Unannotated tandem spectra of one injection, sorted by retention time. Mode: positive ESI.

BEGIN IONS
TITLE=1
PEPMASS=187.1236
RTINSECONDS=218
70.0660 1
104.9928 2
116.9667 1
118.0656 1
122.9424 2
130.9823 6
144.9979 50
154.9686 1
168.9979 6
172.9790 2
187.1235 100
END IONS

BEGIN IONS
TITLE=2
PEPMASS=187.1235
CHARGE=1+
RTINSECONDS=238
70.0661 2
104.9929 2
112.9581 1
118.0658 2
122.9427 2
130.9823 4
144.9979 32
168.9980 3
169.0977 1
172.9791 1
187.1236 100
END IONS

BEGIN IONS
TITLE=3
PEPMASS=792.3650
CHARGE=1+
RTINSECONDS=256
70.0661 49
72.0424 5
101.8653 7
115.0870 8
226.1191 53
235.0832 57
243.1091 10
244.0939 10
304.0598 7
304.1044 62
322.1154 36
341.1464 12
358.1725 100
382.8646 7
389.1938 8
399.0977 6
416.4900 6
417.1890 32
435.1990 25
450.3542 7
461.8337 7
502.7916 7
594.9493 8
756.6797 11
779.4633 7
792.3632 26
END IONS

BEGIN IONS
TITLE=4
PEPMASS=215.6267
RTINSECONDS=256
84.0815 2
130.0656 15
158.0605 100
159.0683 3
END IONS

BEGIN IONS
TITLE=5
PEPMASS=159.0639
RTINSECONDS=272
56.9657 7
98.9760 100
116.9865 52
131.0690 2
134.9969 22
159.0630 10
END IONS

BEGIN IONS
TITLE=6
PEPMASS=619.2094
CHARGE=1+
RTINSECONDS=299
70.0661 9
101.0912 2
159.0281 67
204.8269 2
244.1661 3
289.7824 2
299.0704 14
317.0814 93
321.0636 31
335.0920 40
359.0923 100
377.1022 22
425.3469 2
559.1921 2
569.6463 2
591.5024 2
END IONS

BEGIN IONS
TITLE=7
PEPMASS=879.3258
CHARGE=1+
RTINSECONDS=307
72.8769 2
76.0465 2
90.0611 2
111.8947 3
131.1239 2
166.8753 2
244.8138 3
281.8293 2
299.0704 5
312.8608 3
317.0816 100
335.0920 43
359.0922 96
377.1024 19
527.6120 2
559.1879 4
570.5052 3
575.1448 3
575.8929 3
580.1029 3
END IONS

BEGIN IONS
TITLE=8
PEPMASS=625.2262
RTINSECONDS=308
61.9452 2
61.9718 2
70.0659 5
83.9713 2
89.1196 3
107.0495 3
126.1338 3
148.8363 3
184.0025 3
202.0463 6
211.2172 3
215.1879 3
238.2802 3
258.0603 4
266.1109 3
276.0705 11
277.0769 6
323.0996 6
341.1097 15
354.1810 11
365.1096 25
381.1242 4
382.1748 4
383.1203 100
400.1857 12
411.1322 3
444.8615 3
497.2377 24
509.1948 3
565.2040 4
580.2754 17
598.3511 4
608.2690 4
END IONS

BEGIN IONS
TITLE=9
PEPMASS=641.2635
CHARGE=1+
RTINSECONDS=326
68.0612 4
70.0660 7
135.0340 4
211.2406 5
226.8020 5
278.9841 5
296.7768 5
370.1438 9
388.1553 24
401.1491 7
407.1604 7
434.5044 4
440.9040 4
526.2344 23
538.2353 100
542.2082 4
546.4658 4
556.2460 9
573.7890 4
580.2459 24
597.2751 41
629.7683 5
641.2623 42
END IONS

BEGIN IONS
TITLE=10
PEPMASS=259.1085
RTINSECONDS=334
70.0660 11
84.0452 3
84.0815 5
107.0498 51
120.0813 26
125.0715 53
131.0689 2
147.0444 2
151.0506 5
152.0585 44
153.0663 100
176.1076 3
186.0918 2
203.1187 8
231.1137 28
241.0976 6
242.0816 2
259.1074 55
END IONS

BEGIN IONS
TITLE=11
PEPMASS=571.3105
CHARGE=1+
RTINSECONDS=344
70.0660 36
72.0816 11
86.0972 3
133.0613 6
197.1291 4
213.0876 8
215.1396 19
230.1141 100
243.1346 14
329.1822 5
END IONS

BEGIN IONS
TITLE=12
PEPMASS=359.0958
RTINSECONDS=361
70.0660 10
86.0971 2
98.9760 14
115.0870 2
116.9865 4
127.0870 3
170.0608 2
173.0925 2
217.1346 2
237.0553 17
255.0659 26
267.0475 9
273.0761 4
285.0587 100
303.0693 79
327.0693 56
327.1222 3
345.0799 33
END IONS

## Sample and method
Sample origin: Pseudomonas putida
Instrument: Q Exactive
Preparation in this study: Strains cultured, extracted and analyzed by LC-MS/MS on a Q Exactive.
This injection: strain: NA-1
Study: Tiny Earth JGI strains Batch 1
